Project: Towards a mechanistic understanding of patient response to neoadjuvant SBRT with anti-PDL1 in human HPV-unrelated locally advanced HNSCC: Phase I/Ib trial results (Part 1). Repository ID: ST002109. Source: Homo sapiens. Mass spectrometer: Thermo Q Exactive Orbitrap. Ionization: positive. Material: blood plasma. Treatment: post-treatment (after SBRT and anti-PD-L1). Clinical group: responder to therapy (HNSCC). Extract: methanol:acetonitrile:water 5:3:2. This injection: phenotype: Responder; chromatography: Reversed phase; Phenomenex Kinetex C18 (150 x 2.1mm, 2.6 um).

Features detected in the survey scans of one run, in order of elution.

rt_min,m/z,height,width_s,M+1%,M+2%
4.01,132.004,8.0e4,13,-,-
4.01,115.522,7.4e4,4,-,-
4.01,118.066,6.5e4,17,-,-
4.01,205.122,6.4e4,12,-,-
4.01,115.018,6.0e4,3,-,-
4.01,138.480,5.3e4,11,-,-
4.01,98.017,4.8e4,5,-,-
4.01,70.041,4.5e4,3,-,-
4.01,166.991,2.3e5,19,-,-
4.01,165.994,1.3e5,8,-,-
4.01,87.056,1.1e5,11,-,-
4.01,118.050,6.1e4,14,-,-
4.01,312.943,5.3e4,3,-,-
4.01,131.053,5.1e4,11,-,-
4.01,129.525,4.7e4,3,-,-
4.01,209.946,4.3e4,2,-,-
4.02,127.972,7.6e4,10,-,-
4.02,134.530,5.2e4,4,-,-
4.02,131.023,4.9e4,4,-,-
4.02,188.512,4.6e4,2,-,-
4.02,322.078,4.1e4,7,-,-
4.02,109.377,1.1e5,4,-,-
4.02,131.022,5.6e4,3,-,-
4.02,85.067,4.2e4,3,-,-
4.03,105.092,1.7e5,35,-,-
4.04,204.087,4.1e4,37,-,-
4.04,162.076,3.5e4,5,-,-
4.04,82.015,7.4e4,16,-,-
4.04,559.131,6.7e4,12,-,-
4.04,109.990,5.1e4,5,-,-
4.04,100.012,4.7e4,9,-,-
4.04,225.987,4.6e4,3,-,-
4.04,126.537,3.6e4,8,-,-
4.05,201.972,4.2e4,6,-,-
4.06,485.112,6.3e4,16,-,-
4.06,85.066,5.0e4,9,-,-
4.06,83.040,3.7e4,10,-,-
4.06,190.071,1.3e5,37,-,-
4.06,83.050,4.3e4,2,-,-
4.06,91.008,4.3e4,8,-,-
4.06,165.091,2.7e4,3,-,-
4.07,537.166,7.8e4,17,-,-
4.07,411.094,4.4e4,12,-,-
4.07,137.060,3.4e4,2,-,-
4.07,71.061,3.6e4,10,-,-
4.08,108.056,4.8e4,11,-,-
4.08,594.158,4.3e4,8,-,-
4.08,297.242,3.5e4,4,-,-
4.08,115.095,3.0e4,2,-,-
4.08,85.068,4.2e4,5,-,-
4.08,169.122,4.0e4,5,-,-
4.08,154.050,3.7e4,2,-,-
4.08,667.175,3.6e4,3,-,-
4.08,181.072,3.6e4,5,-,-
4.08,155.082,3.1e4,1,-,-
4.08,209.154,2.9e4,3,-,-
4.08,176.030,2.9e4,2,-,-
4.09,112.520,1.5e5,2,-,-
4.10,198.992,3.2e4,3,-,-
4.11,115.018,4.5e4,5,-,-
4.11,328.983,4.1e4,6,-,-
4.11,142.123,6.5e4,20,-,-
4.11,161.050,5.1e4,8,-,-
4.11,133.086,3.5e4,20,-,-
4.11,129.102,3.4e4,5,-,-
4.11,99.081,3.4e4,10,-,-
4.11,137.071,3.3e4,12,-,-
4.11,138.091,3.0e4,2,-,-
4.11,89.004,2.9e4,3,-,-
4.11,137.964,2.7e4,2,-,-
4.12,129.055,1.7e5,45,-,-
4.12,173.078,1.6e5,25,-,-
4.12,156.984,1.1e5,6,-,-
4.12,215.984,8.7e4,7,-,-
4.12,198.011,8.6e4,7,-,-
4.12,140.070,6.9e4,3,-,-
4.12,659.834,6.2e4,3,-,-
4.12,182.033,5.1e4,10,-,-
4.12,70.041,4.9e4,5,-,-
4.12,112.062,4.5e4,11,-,-
4.12,128.082,3.9e4,51,-,-
4.12,138.066,3.7e4,14,-,-
4.12,184.933,3.4e4,4,-,-
4.12,143.082,2.9e4,2,-,-
4.12,113.108,6.8e4,21,-,-
4.12,175.957,4.4e4,5,-,-
4.12,75.101,3.8e4,13,-,-
4.12,111.537,3.3e4,2,-,-
4.14,110.051,3.1e4,3,-,-
4.14,202.509,3.6e4,2,-,-
4.15,150.077,3.1e4,15,-,-
4.15,183.102,2.8e4,5,-,-
4.15,213.185,2.7e4,2,-,-
4.16,536.165,1.6e5,25,-,-
4.16,199.975,1.5e5,3,-,-
4.16,190.993,9.0e4,21,-,-
4.16,241.105,9.0e4,19,-,-
4.16,241.002,4.8e4,2,-,-
4.16,111.067,4.3e4,17,-,-
4.16,89.009,4.1e4,6,-,-
4.16,207.985,4.0e4,5,-,-
4.16,123.117,3.1e4,2,-,-
4.16,143.107,3.1e4,2,-,-
4.16,189.959,2.9e4,2,-,-
4.17,184.003,3.7e4,4,-,-
4.17,228.232,2.8e4,2,-,-
4.19,164.071,2.8e4,4,-,-
4.20,200.128,3.1e4,23,-,-
4.20,169.997,2.7e4,6,-,-
4.20,146.081,1.5e5,63,-,-
4.20,162.998,1.2e5,24,-,-
4.20,115.087,4.3e4,15,-,-
4.20,658.224,4.1e4,19,-,-
4.20,162.076,3.9e4,49,-,-
4.20,132.066,3.6e4,6,-,-
4.20,180.102,3.5e4,22,-,-
4.20,129.074,3.2e4,3,-,-
4.20,667.176,3.2e4,11,-,-
4.20,235.133,3.1e4,4,-,-
4.20,201.972,3.1e4,18,-,-
4.21,185.154,2.3e4,3,-,-
4.21,200.991,3.0e4,4,-,-
4.22,99.014,1.6e5,2,-,-
4.22,297.242,2.8e4,3,-,-
4.22,84.067,2.6e4,4,-,-
4.22,146.060,2.5e4,4,-,-
4.23,100.012,4.0e4,3,-,-
4.23,357.066,3.0e4,3,-,-
4.25,99.014,1.6e5,9,-,-
4.25,71.061,3.0e4,14,-,-
4.26,181.072,2.6e4,8,-,-
4.27,143.107,2.9e4,4,-,-
4.27,181.122,2.9e4,5,-,-
4.27,196.097,2.5e4,6,-,-
4.27,193.122,2.4e4,3,-,-
4.28,97.065,2.5e4,6,-,-
4.28,127.972,2.3e4,4,-,-
4.28,196.126,3.1e4,14,-,-
4.28,268.978,2.9e4,8,-,-
4.28,122.097,2.7e4,5,-,-
4.28,197.117,2.5e4,3,-,-
4.28,172.206,2.4e4,3,-,-
4.28,374.097,2.3e4,3,-,-
4.28,129.074,2.2e4,3,-,-
4.29,176.030,4.3e4,11,-,-
4.29,174.128,3.1e4,12,-,-
4.29,216.018,3.0e4,4,-,-
4.29,227.011,2.9e4,5,-,-
4.29,143.154,2.8e4,6,-,-
4.29,411.093,2.7e4,12,-,-
4.29,148.097,2.6e4,4,-,-
4.29,185.153,2.4e4,4,-,-
4.29,205.107,2.5e4,3,-,-
4.31,119.014,3.3e4,8,-,-
4.31,297.242,2.8e4,6,-,-
4.33,141.055,2.2e4,4,-,-
4.35,160.984,3.4e4,3,-,-
4.35,70.041,3.2e4,39,-,-
4.35,332.207,2.9e4,5,-,-
4.35,730.244,2.7e4,4,-,-
4.35,197.154,2.4e4,5,-,-
4.35,130.077,2.3e4,5,-,-
4.35,90.009,4.9e4,5,-,-
4.35,268.978,2.7e4,2,-,-
4.35,198.992,2.6e4,12,-,-
4.36,128.062,2.6e4,13,-,-
4.37,198.001,3.0e4,11,-,-
4.37,149.060,2.5e4,7,-,-
4.37,127.059,2.5e4,3,-,-
4.37,216.131,2.4e4,3,-,-
4.37,115.123,2.3e4,3,-,-
4.37,129.074,2.0e4,3,-,-
4.39,112.520,4.0e4,10,-,-
4.40,165.091,2.8e4,35,-,-
4.40,205.107,2.6e4,9,-,-
4.40,107.086,2.5e4,3,-,-
4.40,357.066,2.4e4,4,-,-
4.40,133.101,2.9e4,3,-,-
4.40,150.027,2.8e4,7,-,-
4.40,197.154,2.5e4,2,-,-
4.41,193.122,2.2e4,2,-,-
4.41,281.247,1.9e4,3,-,-
4.44,130.123,3.5e4,31,-,-
4.44,138.986,3.3e4,10,-,-
4.44,521.137,2.7e4,6,-,-
4.44,129.074,2.7e4,4,-,-
4.44,150.077,2.6e4,31,-,-
4.44,124.059,2.4e4,7,-,-
4.44,188.100,2.4e4,4,-,-
4.44,435.170,2.4e4,6,-,-
4.44,103.087,2.3e4,2,-,-
4.44,236.998,2.3e4,2,-,-
4.44,221.154,2.2e4,7,-,-
4.44,135.970,2.2e4,3,-,-
4.45,196.154,4.4e4,21,-,-
4.45,332.207,2.6e4,8,-,-
4.45,129.102,2.6e4,4,-,-
4.45,179.107,2.5e4,16,-,-
4.46,100.012,3.9e4,33,-,-
4.48,99.014,9.3e4,4,-,-
4.48,71.050,2.5e4,7,-,-
4.49,113.097,1.8e4,5,-,-
4.50,297.242,2.8e4,8,-,-
4.50,162.007,2.4e4,3,-,-
4.50,125.964,2.3e4,2,-,-
4.50,142.962,1.9e4,4,-,-
4.50,174.113,2.0e4,4,-,-
4.54,197.117,2.8e4,6,-,-
4.54,207.985,2.3e4,4,-,-
4.54,188.100,2.2e4,7,-,-
4.54,205.107,2.2e4,4,-,-
4.56,129.091,2.0e4,5,-,-
4.56,153.998,2.8e4,5,-,-
4.56,198.992,2.8e4,20,-,-
4.56,181.072,2.7e4,4,-,-
4.56,97.065,2.4e4,25,-,-
4.56,107.071,2.4e4,3,-,-
4.56,129.102,2.2e4,3,-,-
4.56,137.133,2.0e4,5,-,-
4.57,99.014,7.9e4,18,-,-
4.57,287.149,2.2e4,3,-,-
4.57,153.055,1.8e4,4,-,-
4.58,76.077,2.0e4,4,-,-
4.58,135.970,1.8e4,2,-,-
4.59,109.065,1.9e4,6,-,-
4.60,159.006,2.5e4,6,-,-
4.60,180.102,2.5e4,19,-,-
4.60,121.966,1.8e4,3,-,-
4.61,658.224,2.2e4,4,-,-
4.61,106.992,2.1e4,4,-,-
4.62,129.139,2.2e4,3,-,-
4.62,200.128,2.1e4,3,-,-
4.62,163.965,1.9e4,5,-,-
4.62,108.518,4.3e4,40,-,-
4.62,201.972,2.4e4,4,-,-
4.62,236.998,2.1e4,3,-,-
4.67,196.097,2.5e4,4,-,-
4.67,129.055,1.4e5,5,-,-
4.67,521.137,2.5e4,10,-,-
4.67,188.100,2.4e4,9,-,-
4.67,129.102,2.0e4,5,-,-
4.68,194.081,3.1e4,39,-,-
4.68,124.059,2.9e4,17,-,-
4.68,196.126,2.8e4,4,-,-
4.68,658.224,2.7e4,4,-,-
4.68,219.966,2.7e4,18,-,-
4.68,435.170,2.6e4,4,-,-
4.68,133.101,2.5e4,24,-,-
4.68,332.206,2.4e4,6,-,-
4.68,208.039,2.4e4,3,-,-
4.68,374.097,2.4e4,28,-,-
4.68,156.984,2.4e4,3,-,-
4.68,133.927,2.3e4,4,-,-
4.68,153.055,2.3e4,10,-,-
4.68,120.066,2.2e4,10,-,-
4.68,137.132,2.1e4,4,-,-
4.68,253.216,2.1e4,5,-,-
4.68,159.065,2.1e4,4,-,-
4.68,81.034,2.0e4,7,-,-
4.68,207.985,2.0e4,8,-,-
4.68,153.998,2.0e4,3,-,-
4.69,75.101,2.4e4,3,-,-
4.69,174.128,2.3e4,14,-,-
4.69,147.029,2.3e4,7,-,-
4.69,198.001,2.3e4,5,-,-
4.69,142.962,2.2e4,10,-,-
4.69,181.988,2.1e4,8,-,-
4.69,148.097,1.9e4,4,-,-
4.69,177.127,1.9e4,3,-,-
4.70,331.284,4.0e4,22,-,-
4.70,133.097,2.3e4,2,-,-
4.70,100.087,2.2e4,3,-,-
4.70,113.017,2.0e4,4,-,-
4.71,82.015,1.9e4,5,-,-
4.71,287.149,2.2e4,4,-,-
4.71,121.040,1.9e4,3,-,-
4.71,159.006,1.9e4,3,-,-
4.75,164.071,2.3e4,24,-,-
4.76,90.977,2.7e4,6,-,-
4.76,113.096,2.2e4,5,-,-
4.76,117.103,2.1e4,5,-,-
4.76,107.071,2.1e4,7,-,-
4.76,100.087,2.0e4,2,-,-
4.77,89.072,2.7e4,26,-,-
4.77,182.962,2.4e4,7,-,-
4.77,297.242,2.3e4,14,-,-
4.77,129.091,2.2e4,9,-,-
4.78,80.025,1.9e4,7,-,-
4.79,115.029,3.1e4,3,-,-
4.79,129.102,2.1e4,4,-,-
4.80,175.024,2.6e4,6,-,-
4.80,150.091,2.0e4,2,-,-
4.80,92.523,3.1e4,9,-,-
4.80,109.522,2.8e4,4,-,-
4.80,179.107,2.3e4,4,-,-
4.80,447.099,2.3e4,15,-,-
4.80,197.117,2.2e4,12,-,-
4.81,71.050,2.3e4,10,-,-
4.82,125.038,2.6e4,5,-,-
4.82,75.101,2.5e4,6,-,-
4.83,200.991,2.3e4,4,-,-
4.84,159.006,2.0e4,4,-,-
4.84,217.105,2.5e4,5,-,-
4.84,68.994,2.4e4,2,-,-
4.84,168.123,2.3e4,19,-,-
4.84,658.224,2.1e4,10,-,-
4.84,148.097,1.9e4,4,-,-
4.85,214.122,2.0e4,5,-,-
4.86,253.216,2.0e4,3,-,-
4.86,193.122,2.5e4,5,-,-
4.86,539.145,2.4e4,10,-,-
4.86,219.966,2.4e4,5,-,-
4.86,435.170,2.4e4,4,-,-
4.86,177.127,2.1e4,4,-,-
4.86,118.035,1.9e4,5,-,-
4.86,125.043,1.8e4,2,-,-
4.87,113.096,2.8e4,4,-,-
4.87,521.137,2.5e4,9,-,-
4.87,612.161,2.4e4,9,-,-
4.87,127.967,2.1e4,3,-,-
4.88,237.221,2.6e4,22,-,-
4.88,90.948,2.7e4,24,-,-
4.88,191.956,1.9e4,4,-,-
4.92,357.066,2.2e4,3,-,-
4.93,184.961,2.6e4,11,-,-
4.93,194.081,2.5e4,2,-,-
4.93,111.044,3.8e5,2,-,-
4.93,129.055,3.5e5,3,-,-
4.93,154.086,3.1e5,2,-,-
4.93,128.042,1.2e5,3,-,-
4.93,109.029,1.2e5,2,-,-
4.93,138.091,8.5e4,3,-,-
4.93,142.123,7.2e4,2,-,-
4.93,112.067,4.9e4,2,-,-
4.93,95.061,4.5e4,4,-,-
4.93,81.034,4.4e4,2,-,-
4.93,85.048,3.6e4,3,-,-
4.93,150.091,2.8e4,5,-,-
4.93,130.077,2.4e4,3,-,-
4.94,145.041,4.8e4,2,-,-
4.94,144.037,2.9e4,2,-,-
4.95,150.055,2.8e4,5,-,-
4.95,146.060,2.6e4,3,-,-
4.95,111.541,2.4e4,3,-,-
4.95,95.050,2.3e4,2,-,-
4.95,121.065,2.2e4,2,-,-
4.95,125.043,2.1e4,2,-,-
4.95,185.081,2.3e4,2,-,-
4.97,196.126,2.5e4,9,-,-
4.97,82.015,1.9e4,2,-,-
5.00,129.055,1.8e5,2,-,-
